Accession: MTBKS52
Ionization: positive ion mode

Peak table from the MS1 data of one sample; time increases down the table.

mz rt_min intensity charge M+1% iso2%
707.699 17.18 4.7e1 - - -
541.549 17.18 4.3e1 - - -
486.499 17.18 2.7e1 - - -
414.267 17.18 2.2e1 - - -
591.554 17.19 7.3e1 - - -
597.609 17.19 6.2e1 - - -
129.987 17.19 4.5e1 - - -
627.549 17.19 4.0e1 - - -
491.431 17.19 2.3e1 - - -
747.517 17.20 7.1e1 1 64 -
537.509 17.20 5.7e1 - - -
571.596 17.20 2.4e1 - - -
476.420 17.20 1.8e1 - - -
736.536 17.21 6.8e1 - - -
721.574 17.21 5.9e1 - - -
777.538 17.21 5.6e1 1 54 -
521.482 17.21 4.7e1 - - -
575.409 17.21 4.5e1 - - -
527.526 17.21 4.1e1 - - -
754.437 17.21 3.6e1 - - -
870.774 17.21 3.0e1 - - -
974.785 17.21 2.5e1 - - -
701.402 17.22 7.3e1 - - -
718.710 17.22 5.4e1 - - -
544.493 17.22 4.5e1 - - -
1347.891 17.22 4.2e1 - - -
697.645 17.22 3.5e1 - - -
513.514 17.22 3.5e1 - - -
147.934 17.22 2.1e1 - - -
706.702 17.23 7.1e1 - - -
1083.771 17.23 4.6e1 - - -
752.518 17.23 3.7e1 - - -
666.822 17.23 3.1e1 - - -
766.732 17.23 3.0e1 - - -
103.956 17.23 2.9e1 - - -
462.849 17.23 2.4e1 - - -
617.574 17.23 7.3e1 - - -
517.435 17.23 2.6e1 - - -
796.768 17.23 2.1e1 - - -
543.568 17.23 1.9e1 - - -
447.894 17.23 1.5e1 - - -
704.704 17.24 7.2e1 - - -
838.836 17.24 4.9e1 - - -
523.500 17.24 4.9e1 - - -
406.331 17.24 4.8e1 - - -
906.804 17.24 3.6e1 - - -
740.707 17.24 3.1e1 - - -
526.422 17.24 2.9e1 - - -
938.754 17.24 2.5e1 - - -
357.270 17.24 2.1e1 - - -
427.286 17.24 1.9e1 - - -
570.595 17.25 6.1e1 - - -
659.622 17.25 5.9e1 - - -
691.680 17.25 5.2e1 - - -
537.915 17.25 2.6e1 - - -
841.795 17.25 2.0e1 - - -
456.454 17.25 1.6e1 - - -
663.658 17.26 6.9e1 - - -
586.525 17.26 6.9e1 - - -
569.573 17.26 6.3e1 - - -
533.474 17.26 5.4e1 - - -
710.655 17.26 4.8e1 - - -
355.281 17.26 4.8e1 - - -
559.490 17.26 4.8e1 - - -
705.692 17.26 4.7e1 - - -
703.673 17.26 4.6e1 - - -
685.642 17.26 3.8e1 - - -
619.444 17.26 3.7e1 - - -
326.878 17.26 3.4e1 - - -
685.205 17.26 2.2e1 - - -
615.551 17.27 6.6e1 - - -
700.671 17.27 6.2e1 - - -
496.484 17.27 5.9e1 1 47 -
698.649 17.27 5.5e1 - - -
573.510 17.27 4.9e1 - - -
653.673 17.27 3.8e1 - - -
571.499 17.27 3.8e1 - - -
653.562 17.27 3.3e1 - - -
385.285 17.27 2.6e1 - - -
477.421 17.27 1.7e1 - - -
583.590 17.28 6.7e1 - - -
549.517 17.28 6.4e1 - - -
696.660 17.28 5.1e1 - - -
555.561 17.28 4.8e1 - - -
748.733 17.28 4.0e1 - - -
450.393 17.28 2.2e1 - - -
1042.786 17.28 2.1e1 - - -
871.746 17.28 1.4e1 - - -
702.862 17.28 6.8e1 - - -
611.630 17.28 5.9e1 - - -
494.465 17.28 5.4e1 - - -
561.514 17.28 5.2e1 - - -
730.712 17.28 5.1e1 - - -
655.579 17.28 4.3e1 - - -
728.698 17.28 4.3e1 - - -
519.462 17.28 3.0e1 - - -
136.018 17.28 1.9e1 - - -
877.852 17.28 1.9e1 - - -
531.393 17.29 7.2e1 - - -
710.637 17.29 4.9e1 - - -
488.381 17.29 3.5e1 - - -
575.518 17.30 6.6e1 - - -
682.634 17.30 5.5e1 - - -
712.677 17.30 4.5e1 - - -
401.942 17.30 3.5e1 - - -
530.836 17.30 2.8e1 - - -
698.219 17.30 2.5e1 - - -
689.151 17.30 2.0e1 - - -
680.686 17.31 7.1e1 - - -
704.683 17.31 6.7e1 - - -
643.581 17.31 6.6e1 - - -
641.571 17.31 5.0e1 - - -
714.681 17.31 4.9e1 - - -
528.547 17.31 3.8e1 - - -
514.531 17.31 3.8e1 - - -
684.202 17.31 3.6e1 - - -
499.508 17.31 3.0e1 - - -
731.702 17.31 2.8e1 - - -
186.153 17.31 2.4e1 - - -
686.192 17.31 2.0e1 - - -
449.385 17.31 1.6e1 - - -
419.325 17.31 1.6e1 - - -
394.321 17.31 1.5e1 - - -
808.752 17.31 1.2e1 - - -
661.631 17.32 7.4e1 - - -
496.475 17.32 5.9e1 - - -
671.614 17.32 4.9e1 - - -
555.571 17.32 3.8e1 - - -
500.506 17.32 3.5e1 - - -
735.750 17.32 3.3e1 - - -
699.212 17.32 2.6e1 - - -
542.464 17.32 1.9e1 - - -
706.712 17.33 6.7e1 - - -
520.483 17.33 6.7e1 - - -
597.616 17.33 6.6e1 - - -
625.644 17.33 5.0e1 - - -
598.628 17.33 4.5e1 - - -
509.471 17.33 4.2e1 - - -
537.517 17.34 5.9e1 - - -
558.507 17.34 5.3e1 - - -
355.281 17.34 4.5e1 - - -
746.745 17.34 4.0e1 - - -
743.508 17.34 3.8e1 - - -
482.465 17.34 3.6e1 - - -
718.723 17.34 5.9e1 - - -
571.488 17.34 4.6e1 - - -
728.705 17.34 4.5e1 - - -
470.472 17.34 3.4e1 - - -
736.745 17.34 3.3e1 - - -
794.742 17.34 1.7e1 - - -
600.540 17.35 7.0e1 - - -
508.480 17.35 6.8e1 - - -
694.701 17.35 6.4e1 - - -
716.691 17.35 6.2e1 - - -
684.629 17.35 5.5e1 - - -
505.443 17.35 3.3e1 - - -
713.662 17.35 2.7e1 - - -
549.516 17.36 6.8e1 - - -
700.660 17.36 6.6e1 - - -
673.638 17.36 5.8e1 - - -
561.518 17.36 5.5e1 - - -
838.831 17.36 4.9e1 - - -
506.463 17.36 4.7e1 - - -
744.730 17.36 4.6e1 - - -
492.451 17.36 4.1e1 - - -
464.425 17.36 2.1e1 - - -
515.539 17.36 1.5e1 - - -
551.525 17.37 6.7e1 - - -
611.611 17.37 6.2e1 - - -
544.482 17.37 4.6e1 - - -
557.467 17.37 3.7e1 - - -
726.674 17.37 3.4e1 - - -
495.462 17.37 3.1e1 - - -
517.445 17.37 3.0e1 - - -
721.742 17.37 2.6e1 - - -
313.236 17.37 2.4e1 - - -
784.769 17.37 2.4e1 - - -
541.423 17.37 1.9e1 - - -
657.599 17.38 7.1e1 - - -
718.708 17.38 6.4e1 - - -
542.559 17.38 5.5e1 - - -
734.772 17.38 5.5e1 - - -
484.476 17.38 4.6e1 - - -
719.701 17.38 4.1e1 - - -
605.892 17.38 4.1e1 - - -
664.447 17.38 2.3e1 - - -
243.942 17.38 1.6e1 - - -
587.517 17.39 6.1e1 - - -
612.632 17.39 5.2e1 - - -
703.673 17.39 4.4e1 - - -
527.528 17.39 3.9e1 - - -
635.869 17.39 1.9e1 - - -
487.369 17.39 6.0e1 - - -
521.479 17.39 4.8e1 - - -
498.500 17.39 4.6e1 - - -
406.327 17.39 4.6e1 - - -
541.553 17.39 3.8e1 - - -
701.679 17.39 3.4e1 - - -
870.773 17.39 3.4e1 - - -
507.462 17.39 3.1e1 - - -
